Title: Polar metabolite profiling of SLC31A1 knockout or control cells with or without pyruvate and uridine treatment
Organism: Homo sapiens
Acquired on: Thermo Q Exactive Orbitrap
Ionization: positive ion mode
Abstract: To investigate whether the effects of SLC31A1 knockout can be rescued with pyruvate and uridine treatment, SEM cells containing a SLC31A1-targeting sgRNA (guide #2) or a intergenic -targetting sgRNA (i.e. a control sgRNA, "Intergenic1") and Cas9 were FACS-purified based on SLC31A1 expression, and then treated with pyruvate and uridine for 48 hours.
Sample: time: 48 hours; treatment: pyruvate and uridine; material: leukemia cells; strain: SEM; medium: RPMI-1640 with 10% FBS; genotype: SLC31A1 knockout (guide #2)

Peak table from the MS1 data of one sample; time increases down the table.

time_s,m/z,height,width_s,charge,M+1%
367,186.089,7.6e4,53,-,-
367,241.082,7.2e4,10,-,-
367,115.050,6.9e4,49,-,-
367,338.088,6.6e4,26,-,-
367,151.058,6.0e4,12,-,-
367,319.093,5.9e4,25,-,-
367,187.108,5.4e4,35,-,-
367,257.113,5.3e4,10,-,-
367,272.124,5.3e4,41,-,-
367,498.027,5.2e4,29,-,-
367,157.097,4.4e4,7,-,-
367,325.102,3.7e4,16,-,-
367,166.050,3.5e4,9,-,-
368,74.060,2.3e5,56,-,-
368,102.052,1.6e5,31,-,-
368,137.045,1.3e5,21,-,-
368,158.081,5.7e4,108,-,-
368,198.149,5.0e4,57,-,-
368,198.185,3.7e4,41,-,-
370,155.069,3.7e5,22,-,-
370,109.063,3.1e5,21,-,-
370,155.075,5.6e4,29,-,-
370,295.210,4.5e4,37,-,-
370,236.113,4.0e4,31,-,-
370,259.081,3.9e4,16,-,-
371,104.053,2.4e5,24,-,-
371,140.044,1.1e5,24,-,-
371,144.085,1.1e5,41,-,-
371,102.027,8.1e4,28,-,-
371,157.071,7.2e4,19,-,-
371,124.022,6.7e4,10,-,-
371,110.060,5.4e4,43,-,-
371,185.165,5.2e4,41,-,-
371,789.613,4.6e4,25,-,-
371,170.045,4.2e4,18,-,-
371,180.032,3.9e4,50,-,-
371,151.058,3.3e4,16,-,-
373,158.068,3.7e5,24,-,-
373,576.002,1.4e5,58,-,-
373,138.055,1.4e5,114,-,-
373,227.212,5.5e4,34,-,-
373,185.044,5.0e4,25,-,-
373,142.098,5.0e4,28,-,-
373,140.071,4.8e4,50,-,-
373,103.039,4.7e4,7,-,-
373,310.111,4.0e4,13,-,-
373,663.451,4.0e4,36,-,-
373,371.314,3.7e4,12,-,-
373,80.049,3.1e4,21,-,-
374,335.015,2.9e4,19,-,-
376,187.181,3.9e4,18,-,-
376,108.044,3.9e4,18,-,-
376,237.170,3.5e4,33,-,-
377,812.973,1.3e5,13,-,-
377,120.062,6.7e4,13,-,-
377,413.993,6.5e4,13,-,-
377,89.996,6.0e4,7,-,-
377,228.232,4.3e4,40,-,-
377,413.976,4.0e4,9,-,-
377,150.027,3.6e4,37,-,-
377,169.973,3.3e4,25,-,-
377,178.086,3.0e4,13,-,-
379,233.085,1.2e5,50,-,-
379,215.074,1.1e5,86,-,-
379,170.118,7.7e4,46,-,-
379,160.080,5.1e4,19,-,-
379,197.045,4.7e4,31,-,-
379,268.103,3.7e4,35,-,-
379,170.093,3.5e4,12,-,-
380,136.039,4.4e4,24,-,-
380,290.269,4.1e4,40,-,-
380,199.071,4.1e4,10,-,-
380,289.072,4.0e4,12,-,-
380,200.165,3.5e4,19,-,-
380,311.179,3.4e4,9,-,-
380,460.976,3.4e4,28,-,-
382,182.067,1.6e5,21,-,-
382,323.087,3.5e4,16,-,-
382,254.012,3.2e4,10,-,-
382,302.134,3.0e4,19,-,-
383,89.997,4.2e4,10,-,-
383,163.133,3.8e4,15,-,-
385,351.009,2.5e5,37,-,-
385,393.290,4.4e4,35,-,-
385,329.086,3.6e4,31,-,-
385,157.097,3.3e4,33,-,-
385,278.113,3.2e4,21,-,-
386,178.123,2.5e5,31,1,12
386,373.279,1.4e5,27,-,-
386,178.050,6.3e4,59,-,-
388,146.045,1.1e5,27,-,-
388,282.119,6.1e4,18,-,-
389,168.011,1.9e5,34,-,-
389,152.057,1.4e5,22,-,-
389,204.134,5.6e4,25,-,-
389,118.123,5.0e4,28,-,-
389,201.051,4.3e4,27,-,-
391,102.128,1.9e5,40,-,-
391,501.002,9.5e4,58,-,-
391,162.112,9.0e4,27,-,-
